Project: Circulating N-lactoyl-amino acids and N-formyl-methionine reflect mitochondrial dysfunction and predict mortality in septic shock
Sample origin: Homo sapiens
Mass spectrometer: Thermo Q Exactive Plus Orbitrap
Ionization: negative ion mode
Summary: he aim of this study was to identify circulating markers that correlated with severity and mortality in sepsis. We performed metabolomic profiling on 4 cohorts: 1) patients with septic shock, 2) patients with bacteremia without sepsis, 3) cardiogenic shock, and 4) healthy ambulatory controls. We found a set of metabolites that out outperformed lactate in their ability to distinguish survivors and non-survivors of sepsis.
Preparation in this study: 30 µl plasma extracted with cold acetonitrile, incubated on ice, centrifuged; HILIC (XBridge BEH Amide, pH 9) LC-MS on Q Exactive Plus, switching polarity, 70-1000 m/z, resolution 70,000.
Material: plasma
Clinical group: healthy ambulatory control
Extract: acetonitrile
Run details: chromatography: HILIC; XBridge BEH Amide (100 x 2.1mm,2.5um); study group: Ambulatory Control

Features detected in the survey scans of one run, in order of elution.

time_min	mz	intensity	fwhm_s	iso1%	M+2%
7.65	114.980	5.5e4	81	-	-
7.65	162.960	3.1e4	55	-	-
7.65	188.939	2.7e4	59	-	-
7.67	246.981	2.9e5	60	-	-
7.67	411.043	6.2e4	133	-	-
7.67	182.989	5.8e4	65	-	-
7.67	344.959	5.5e4	55	-	-
7.67	320.914	3.6e4	41	-	-
7.73	118.952	4.7e4	49	-	-
7.76	204.913	4.7e4	57	-	-
7.78	200.955	6.6e4	49	-	-
7.78	278.932	3.3e4	38	-	-
7.80	220.945	1.2e5	62	-	-
7.80	310.979	2.6e4	58	-	-
7.82	260.976	2.4e5	49	-	-
7.82	282.958	2.3e5	49	-	-
7.82	476.989	2.9e4	53	-	-
7.84	196.984	5.4e4	60	-	-
7.84	158.970	3.3e4	70	-	-
7.84	368.920	3.0e4	50	-	-
7.84	254.961	2.7e4	35	-	-
7.87	116.973	4.8e4	55	-	-
7.87	433.026	4.8e4	44	-	-
7.87	182.013	3.0e4	64	-	-
7.89	276.950	3.9e4	43	-	-
7.89	446.964	3.7e4	47	-	-
7.89	360.935	3.2e4	35	-	-
7.89	256.950	2.8e4	36	-	-
7.91	364.961	1.1e5	49	-	-
7.91	200.986	9.6e4	57	-	-
7.91	314.906	3.5e4	31	-	-
7.91	141.023	2.7e4	20	-	-
7.91	402.917	2.7e4	43	-	-
7.93	298.932	1.3e5	43	-	-
7.93	380.935	8.3e4	41	-	-
7.93	305.023	7.3e4	62	-	-
7.93	116.960	3.2e4	166	-	-
7.93	292.892	2.8e4	32	-	-
7.99	187.120	4.4e5	10	8	-
7.99	269.123	7.6e4	10	-	-
8.04	375.067	1.5e5	13	-	-
8.04	397.048	5.2e4	9	-	-
8.04	413.023	4.9e4	15	-	-
8.04	457.070	3.2e4	7	-	-
8.04	383.214	3.0e4	7	-	-
8.04	317.083	2.9e4	20	-	-
8.04	479.052	2.7e4	6	-	-
8.06	195.086	4.0e5	13	6	-
8.06	337.111	1.9e5	15	12	-
8.06	327.177	9.1e4	10	-	-
8.06	359.093	8.9e4	10	-	-
8.06	213.086	8.4e4	11	-	-
8.06	178.059	7.1e4	13	-	-
8.06	419.114	6.0e4	16	-	-
8.06	258.082	4.5e4	7	-	-
8.06	353.085	4.2e4	11	-	-
8.06	385.173	3.8e4	10	-	-
8.06	221.031	3.3e4	32	-	-
8.06	509.159	3.0e4	16	-	-
8.08	369.198	4.7e5	10	11	-
8.08	293.063	3.7e5	17	9	-
8.08	271.082	2.7e5	16	7	-
8.08	277.090	2.3e5	13	9	-
8.08	305.048	2.0e5	16	-	-
8.08	174.102	1.1e5	13	-	-
8.08	156.078	1.1e5	13	-	-
8.08	451.201	1.0e5	12	-	-
8.08	467.175	7.5e4	11	-	-
8.08	489.157	7.4e4	11	-	-
8.08	391.041	6.6e4	17	-	-
8.08	309.037	5.2e4	15	-	-
8.08	565.292	4.7e4	9	-	-
8.08	235.079	4.6e4	11	-	-
8.08	487.178	4.5e4	17	-	-
8.08	533.204	4.0e4	7	-	-
8.08	211.060	3.7e4	15	-	-
8.08	391.180	3.4e4	9	-	-
8.08	198.991	3.1e4	54	-	-
8.08	319.027	2.7e4	100	-	-
8.10	347.216	1.9e5	10	15	-
8.10	521.328	7.7e4	10	-	-
8.10	445.193	5.2e4	15	-	-
8.10	171.075	4.2e4	17	-	-
8.10	251.042	3.4e4	41	-	-
8.12	145.062	4.1e5	31	-	-
8.12	189.125	1.4e5	10	-	-
8.12	347.070	2.9e4	10	-	-
8.14	461.151	5.4e4	11	-	-
8.14	197.093	4.5e4	26	-	-
8.14	132.080	3.1e4	20	-	-
8.14	184.995	3.0e4	55	-	-
8.16	341.192	2.8e5	11	12	-
8.16	107.046	1.4e5	89	-	-
8.16	118.051	1.3e5	80	-	-
8.16	131.046	1.3e5	25	-	-
8.16	104.036	1.1e5	83	-	-
8.16	423.195	7.6e4	12	-	-
8.16	325.162	6.4e4	15	-	-
8.16	299.170	6.2e4	21	-	-
8.16	230.076	5.3e4	13	-	-
8.16	231.063	4.6e4	18	-	-
8.16	343.100	3.5e4	11	-	-
8.16	178.072	2.7e4	155	-	-
8.18	146.095	2.0e5	11	-	-
8.18	313.089	1.6e5	15	-	-
8.18	175.072	1.1e5	30	-	-
8.18	331.100	9.7e4	13	-	-
8.18	241.086	6.2e4	13	-	-
8.18	361.111	6.1e4	15	-	-
8.18	243.075	5.9e4	16	-	-
8.18	331.182	5.7e4	15	-	-
8.18	333.079	5.0e4	10	-	-
8.18	173.094	3.0e4	18	-	-
8.18	439.169	2.8e4	8	-	-
8.18	241.119	2.8e4	18	-	-
8.20	94.981	6.6e5	122	-	-
8.20	73.030	5.5e5	119	-	-
8.20	227.101	3.0e5	28	-	-
8.20	265.057	2.8e5	20	6	-
8.20	185.091	2.6e5	16	-	-
8.20	313.186	2.6e5	13	14	-
8.20	293.176	1.9e5	225	21	-
8.20	229.081	7.3e4	20	-	-
8.20	309.105	6.9e4	18	-	-
8.20	349.097	4.3e4	18	-	-
8.20	281.031	3.4e4	17	-	-
8.20	283.068	3.0e4	16	-	-
8.20	150.031	2.9e4	51	-	-
8.20	363.174	2.7e4	10	-	-
8.22	91.030	2.2e5	89	-	-
8.22	267.094	1.2e5	16	-	-
8.22	145.158	4.5e4	8	-	-
8.22	115.921	4.4e4	18	-	-
8.22	127.051	3.8e4	22	-	-
8.22	379.030	3.1e4	16	-	-
8.24	72.993	9.9e4	481	-	-
8.24	155.046	5.5e4	94	-	-
8.24	122.036	4.3e4	102	-	-
8.24	203.057	4.3e4	20	-	-
8.24	145.155	3.8e4	7	-	-
8.24	363.034	3.2e4	17	-	-
8.24	391.108	3.0e4	18	-	-
8.24	201.027	2.8e4	61	-	-
8.24	349.040	2.7e4	19	-	-
8.26	347.060	9.3e4	20	-	-
8.26	397.041	5.2e4	17	-	-
8.26	369.042	4.1e4	22	-	-
8.26	333.066	3.4e4	20	-	-
8.26	228.105	2.8e4	27	-	-
8.26	120.020	2.8e4	83	-	-
8.30	385.017	4.9e4	22	-	-
8.30	153.031	2.9e4	129	-	-
8.32	429.063	2.8e4	27	-	-
8.32	467.020	2.7e4	14	-	-
8.34	95.981	3.8e4	164	-	-
8.34	96.978	2.7e4	158	-	-
8.34	161.093	2.7e4	23	-	-
8.36	189.099	3.7e4	26	-	-
8.38	191.013	5.6e4	52	-	-
8.38	278.001	4.3e4	100	-	-
8.42	191.108	3.3e4	14	-	-
8.42	234.921	3.0e4	73	-	-
8.55	233.924	4.2e4	80	-	-
8.59	220.945	8.6e4	175	-	-
8.59	286.974	5.4e4	187	-	-
8.63	191.011	1.1e5	28	-	-
8.63	158.970	2.8e4	195	-	-
8.70	204.913	2.7e4	94	-	-
8.76	302.948	3.4e4	185	-	-
8.76	182.013	2.7e4	197	-	-
8.78	237.871	3.7e4	107	-	-
8.85	91.030	2.1e5	22	-	-
8.87	78.959	5.3e5	264	-	-
8.87	88.988	3.5e5	25	-	-
8.87	191.011	1.2e5	37	-	-
8.87	103.921	3.6e4	52	-	-
8.91	543.968	5.6e4	56	-	-
8.93	190.931	4.1e4	6	-	-
8.93	427.001	3.6e4	58	-	-
8.93	343.782	3.1e4	10	-	-
8.93	658.068	2.8e4	56	-	-
8.97	73.030	5.3e5	6	-	-
8.97	343.004	1.4e5	55	-	-
8.97	688.997	6.8e4	44	-	-
8.97	590.005	4.5e4	57	-	-
8.97	293.998	4.3e4	53	-	-
8.97	464.957	3.0e4	50	-	-
8.99	88.988	3.7e5	8	-	-
8.99	346.000	3.5e5	53	-	-
8.99	344.017	1.2e5	59	-	-
8.99	191.027	1.1e5	82	-	-
8.99	344.013	9.5e4	57	-	-
8.99	561.931	3.9e4	46	-	-
8.99	116.983	3.8e4	79	-	-
8.99	270.943	3.3e4	6	-	-
8.99	477.939	3.1e4	62	-	-
9.01	238.870	3.8e4	139	-	-
9.04	583.913	5.2e4	66	-	-
9.04	605.895	2.8e4	58	-	-
9.06	88.988	4.0e5	9	-	-
